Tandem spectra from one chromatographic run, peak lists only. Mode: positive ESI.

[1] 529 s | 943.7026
89.0652 Th, 4 / 133.0928 Th, 11 / 177.1211 Th, 5 / 309.2942 Th, 100 / 310.2975 Th, 21 / 353.3226 Th, 4

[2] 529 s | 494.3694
88.0803 Th, 3 / 89.0648 Th, 7 / 95.0908 Th, 5 / 97.1069 Th, 3 / 133.0935 Th, 7 / 135.1244 Th, 4 / 309.2941 Th, 100 / 310.2971 Th, 25 / 311.3041 Th, 4 / 492.5000 Th, 26

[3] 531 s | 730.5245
89.0651 Th, 7 / 133.0926 Th, 17 / 177.1210 Th, 7 / 307.2783 Th, 9 / 311.3098 Th, 100 / 312.3136 Th, 23 / 313.3161 Th, 3

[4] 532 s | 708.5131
89.0654 Th, 7 / 133.0932 Th, 16 / 177.1221 Th, 6 / 307.2791 Th, 7 / 311.3110 Th, 100 / 312.3141 Th, 23 / 313.3162 Th, 3

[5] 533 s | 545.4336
95.0914 Th, 4 / 109.1075 Th, 3 / 307.2793 Th, 100 / 308.2829 Th, 23 / 543.4154 Th, 18

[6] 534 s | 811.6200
89.0655 Th, 5 / 133.0932 Th, 12 / 177.1217 Th, 5 / 307.2795 Th, 7 / 309.2950 Th, 100 / 310.2984 Th, 21 / 337.3279 Th, 14 / 338.3312 Th, 3

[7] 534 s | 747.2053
89.0656 Th, 9 / 133.0932 Th, 21 / 177.1217 Th, 8 / 245.2393 Th, 3 / 307.2792 Th, 100 / 308.2829 Th, 21 / 309.2889 Th, 4 / 337.3277 Th, 9 / 745.5461 Th, 66

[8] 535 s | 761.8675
89.0639 Th, 12 / 133.0908 Th, 26 / 177.1182 Th, 9 / 195.1298 Th, 4 / 307.2738 Th, 100 / 308.2771 Th, 22 / 309.2883 Th, 18 / 337.3217 Th, 6

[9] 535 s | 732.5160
89.0638 Th, 8 / 95.0895 Th, 3 / 133.0910 Th, 19 / 145.0915 Th, 3 / 177.1185 Th, 7 / 307.2738 Th, 100 / 308.2774 Th, 21 / 309.2842 Th, 4

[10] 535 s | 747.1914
89.0638 Th, 10 / 133.0907 Th, 23 / 177.1183 Th, 9 / 307.2738 Th, 100 / 308.2773 Th, 22 / 309.2827 Th, 4 / 337.3221 Th, 6 / 745.5331 Th, 80

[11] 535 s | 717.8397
89.0639 Th, 9 / 95.0898 Th, 4 / 109.1056 Th, 3 / 133.0908 Th, 19 / 177.1181 Th, 7 / 245.2353 Th, 4 / 307.2738 Th, 100 / 308.2772 Th, 22 / 309.2889 Th, 31 / 337.3216 Th, 5

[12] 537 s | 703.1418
89.0611 Th, 8 / 95.0871 Th, 4 / 109.1015 Th, 3 / 133.0866 Th, 18 / 177.1129 Th, 7 / 245.2270 Th, 4 / 263.2374 Th, 3 / 307.2642 Th, 100 / 308.2675 Th, 23 / 309.2738 Th, 4 / 337.3110 Th, 4 / 701.4833 Th, 70

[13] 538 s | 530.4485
100.0751 Th, 12 / 177.0885 Th, 5 / 179.1041 Th, 92 / 180.1073 Th, 11 / 191.1040 Th, 5 / 205.1192 Th, 3 / 219.1347 Th, 10 / 443.3819 Th, 39 / 444.3852 Th, 13 / 530.4492 Th, 100

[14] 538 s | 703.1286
89.0594 Th, 10 / 95.0850 Th, 4 / 109.1001 Th, 3 / 133.0842 Th, 22 / 177.1097 Th, 7 / 195.1199 Th, 4 / 245.2229 Th, 4 / 307.2584 Th, 100 / 308.2621 Th, 22 / 309.2682 Th, 4 / 701.4714 Th, 4

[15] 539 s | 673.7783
89.0596 Th, 9 / 95.0851 Th, 5 / 109.1001 Th, 4 / 133.0843 Th, 18 / 177.1093 Th, 6 / 245.2225 Th, 4 / 263.2330 Th, 4 / 307.2584 Th, 100 / 308.2620 Th, 22 / 309.2697 Th, 5

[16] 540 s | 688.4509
89.0591 Th, 11 / 95.0845 Th, 4 / 109.0994 Th, 3 / 133.0838 Th, 21 / 177.1087 Th, 7 / 195.1193 Th, 4 / 245.2219 Th, 4 / 307.2570 Th, 100 / 308.2604 Th, 23 / 309.2660 Th, 4

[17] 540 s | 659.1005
89.0589 Th, 9 / 95.0842 Th, 5 / 109.0994 Th, 5 / 133.0839 Th, 18 / 177.1087 Th, 6 / 245.2213 Th, 5 / 263.2321 Th, 4 / 307.2570 Th, 100 / 308.2600 Th, 24 / 309.2672 Th, 4 / 657.4429 Th, 3

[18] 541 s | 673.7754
89.0590 Th, 10 / 95.0845 Th, 4 / 109.0996 Th, 4 / 133.0836 Th, 20 / 177.1089 Th, 7 / 195.1191 Th, 3 / 245.2218 Th, 4 / 263.2319 Th, 4 / 307.2571 Th, 100 / 308.2601 Th, 22 / 309.2668 Th, 4

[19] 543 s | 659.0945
89.0582 Th, 10 / 95.0834 Th, 5 / 109.0986 Th, 4 / 133.0824 Th, 21 / 177.1071 Th, 7 / 191.1337 Th, 3 / 195.1178 Th, 4 / 245.2192 Th, 4 / 263.2299 Th, 3 / 307.2544 Th, 100 / 308.2575 Th, 23 / 309.2643 Th, 5 / 556.4570 Th, 6 / 643.4871 Th, 8

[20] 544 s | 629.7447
89.0582 Th, 11 / 95.0843 Th, 5 / 109.0984 Th, 5 / 123.1144 Th, 4 / 133.0821 Th, 18 / 177.1074 Th, 7 / 245.2195 Th, 5 / 263.2292 Th, 5 / 307.2544 Th, 100 / 308.2575 Th, 22 / 309.2642 Th, 5

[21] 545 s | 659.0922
89.0582 Th, 13 / 95.0838 Th, 4 / 109.0982 Th, 4 / 114.0884 Th, 19 / 133.0819 Th, 24 / 148.0926 Th, 9 / 151.0924 Th, 3 / 165.0863 Th, 3 / 175.1393 Th, 11 / 177.1064 Th, 7 / 191.1329 Th, 19 / 195.1175 Th, 6 / 205.0784 Th, 9 / 245.2175 Th, 5 / 263.2279 Th, 4 / 307.2534 Th, 100 / 308.2574 Th, 23 / 309.2625 Th, 5 / 311.2851 Th, 9 / 469.3537 Th, 4 / 470.3590 Th, 4 / 514.4086 Th, 3 / 556.4552 Th, 24 / 557.4570 Th, 9 / 643.4839 Th, 44 / 644.4872 Th, 13

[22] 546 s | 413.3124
81.0686 Th, 5 / 95.0834 Th, 11 / 109.0982 Th, 7 / 121.0972 Th, 3 / 123.1134 Th, 5 / 133.0958 Th, 4 / 135.1127 Th, 3 / 147.1120 Th, 3 / 245.2193 Th, 4 / 307.2528 Th, 100 / 308.2561 Th, 23 / 309.2658 Th, 5

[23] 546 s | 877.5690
89.0578 Th, 5 / 133.0818 Th, 15 / 177.1063 Th, 8 / 263.2281 Th, 3 / 307.2530 Th, 100 / 308.2562 Th, 22 / 309.2614 Th, 3

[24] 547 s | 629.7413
89.0579 Th, 8 / 133.0819 Th, 15 / 177.1060 Th, 5 / 307.2526 Th, 27 / 308.2558 Th, 6 / 311.2839 Th, 100 / 312.2872 Th, 22

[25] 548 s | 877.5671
89.0578 Th, 6 / 133.0816 Th, 16 / 177.1061 Th, 8 / 263.2278 Th, 3 / 307.2526 Th, 100 / 308.2560 Th, 22 / 309.2611 Th, 3 / 351.2773 Th, 3

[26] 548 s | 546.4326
100.0729 Th, 7 / 112.0724 Th, 3 / 165.0856 Th, 16 / 188.0770 Th, 13 / 189.0839 Th, 13 / 191.1000 Th, 6 / 193.1159 Th, 4 / 263.1425 Th, 8 / 430.3659 Th, 3 / 454.3652 Th, 73 / 455.3687 Th, 28 / 456.3733 Th, 5 / 457.3881 Th, 3 / 528.4224 Th, 3 / 529.4305 Th, 100 / 530.4338 Th, 39 / 531.4368 Th, 7 / 544.4534 Th, 100 / 546.4334 Th, 77

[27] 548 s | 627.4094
89.0577 Th, 6 / 133.0814 Th, 12 / 177.1057 Th, 4 / 307.2526 Th, 12 / 311.2837 Th, 100 / 312.2868 Th, 22

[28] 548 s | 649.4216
89.0570 Th, 7 / 124.0772 Th, 3 / 133.0814 Th, 14 / 165.0859 Th, 3 / 177.1054 Th, 6 / 307.2527 Th, 26 / 308.2559 Th, 5 / 311.2838 Th, 100 / 312.2870 Th, 24 / 313.2915 Th, 3

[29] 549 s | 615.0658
81.0675 Th, 5 / 89.0576 Th, 15 / 95.0832 Th, 7 / 109.0974 Th, 6 / 114.0883 Th, 5 / 133.0819 Th, 26 / 165.0862 Th, 3 / 177.1065 Th, 9 / 245.2161 Th, 5 / 263.2280 Th, 5 / 307.2522 Th, 100 / 308.2557 Th, 21 / 309.2613 Th, 6 / 311.2834 Th, 71 / 312.2875 Th, 14

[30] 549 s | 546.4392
100.0741 Th, 6 / 112.0737 Th, 3 / 165.0871 Th, 13 / 188.0792 Th, 15 / 189.0862 Th, 14 / 191.1021 Th, 5 / 263.1456 Th, 8 / 430.3707 Th, 4 / 454.3703 Th, 76 / 455.3744 Th, 29 / 456.3783 Th, 5 / 528.4286 Th, 3 / 529.4370 Th, 100 / 530.4401 Th, 38 / 531.4437 Th, 7 / 544.4603 Th, 40 / 546.4393 Th, 69

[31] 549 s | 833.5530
89.0587 Th, 5 / 133.0832 Th, 15 / 177.1083 Th, 7 / 245.2209 Th, 3 / 263.2310 Th, 4 / 307.2564 Th, 100 / 308.2597 Th, 22 / 309.2653 Th, 3

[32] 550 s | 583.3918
89.0588 Th, 5 / 133.0833 Th, 10 / 177.1083 Th, 3 / 307.2560 Th, 9 / 311.2874 Th, 100 / 312.2907 Th, 23

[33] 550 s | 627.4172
89.0588 Th, 17 / 95.0844 Th, 4 / 107.0830 Th, 3 / 109.0992 Th, 4 / 123.1137 Th, 3 / 133.0834 Th, 31 / 177.1088 Th, 7 / 195.1186 Th, 4 / 245.2185 Th, 4 / 263.2316 Th, 3 / 307.2562 Th, 100 / 308.2601 Th, 18 / 309.2663 Th, 5 / 311.2874 Th, 65 / 312.2908 Th, 14

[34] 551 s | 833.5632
89.0599 Th, 6 / 133.0848 Th, 17 / 177.1105 Th, 8 / 245.2236 Th, 3 / 263.2341 Th, 4 / 307.2600 Th, 100 / 308.2633 Th, 22 / 309.2696 Th, 4

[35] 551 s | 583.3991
89.0598 Th, 6 / 133.0848 Th, 11 / 177.1103 Th, 4 / 307.2604 Th, 12 / 311.2914 Th, 100 / 312.2951 Th, 22 / 313.2976 Th, 3

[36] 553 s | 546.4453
100.0752 Th, 5 / 165.0890 Th, 10 / 188.0811 Th, 14 / 189.0884 Th, 13 / 191.1044 Th, 4 / 263.1483 Th, 8 / 311.2913 Th, 6 / 430.3759 Th, 4 / 454.3755 Th, 75 / 455.3793 Th, 29 / 456.3835 Th, 5 / 529.4431 Th, 100 / 530.4462 Th, 39 / 531.4493 Th, 6 / 544.4665 Th, 9 / 546.4455 Th, 68

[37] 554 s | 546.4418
100.0745 Th, 5 / 165.0879 Th, 12 / 188.0799 Th, 15 / 189.0870 Th, 14 / 191.1027 Th, 4 / 263.1469 Th, 8 / 430.3724 Th, 3 / 454.3724 Th, 79 / 455.3763 Th, 28 / 456.3796 Th, 5 / 529.4391 Th, 100 / 530.4424 Th, 39 / 531.4454 Th, 7 / 544.4626 Th, 7 / 546.4417 Th, 68

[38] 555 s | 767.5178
89.0592 Th, 7 / 95.0846 Th, 3 / 109.0999 Th, 3 / 133.0839 Th, 18 / 177.1090 Th, 8 / 245.2220 Th, 4 / 263.2319 Th, 5 / 307.2576 Th, 100 / 308.2609 Th, 23 / 309.2673 Th, 4

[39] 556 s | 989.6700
89.0583 Th, 4 / 133.0824 Th, 11 / 177.1073 Th, 5 / 307.2543 Th, 4 / 311.2860 Th, 100 / 312.2892 Th, 21

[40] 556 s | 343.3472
69.0704 Th, 42 / 71.0872 Th, 5 / 83.0843 Th, 83 / 84.0874 Th, 5 / 85.0993 Th, 14 / 97.0669 Th, 5 / 97.0992 Th, 100 / 98.1025 Th, 16 / 100.0728 Th, 9 / 111.1145 Th, 46 / 112.0737 Th, 7 / 112.1150 Th, 6 / 125.1247 Th, 8 / 148.0936 Th, 26 / 165.0884 Th, 34 / 189.0846 Th, 20 / 243.1647 Th, 5 / 341.3111 Th, 8

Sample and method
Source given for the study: food metagenome
Acquired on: maXis
Study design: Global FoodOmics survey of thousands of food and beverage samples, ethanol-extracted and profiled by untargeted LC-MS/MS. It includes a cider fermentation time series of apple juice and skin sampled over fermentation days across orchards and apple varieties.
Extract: ethanol-water
Method: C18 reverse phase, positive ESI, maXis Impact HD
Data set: GFOP - Food - Plate1-26;28
Accession: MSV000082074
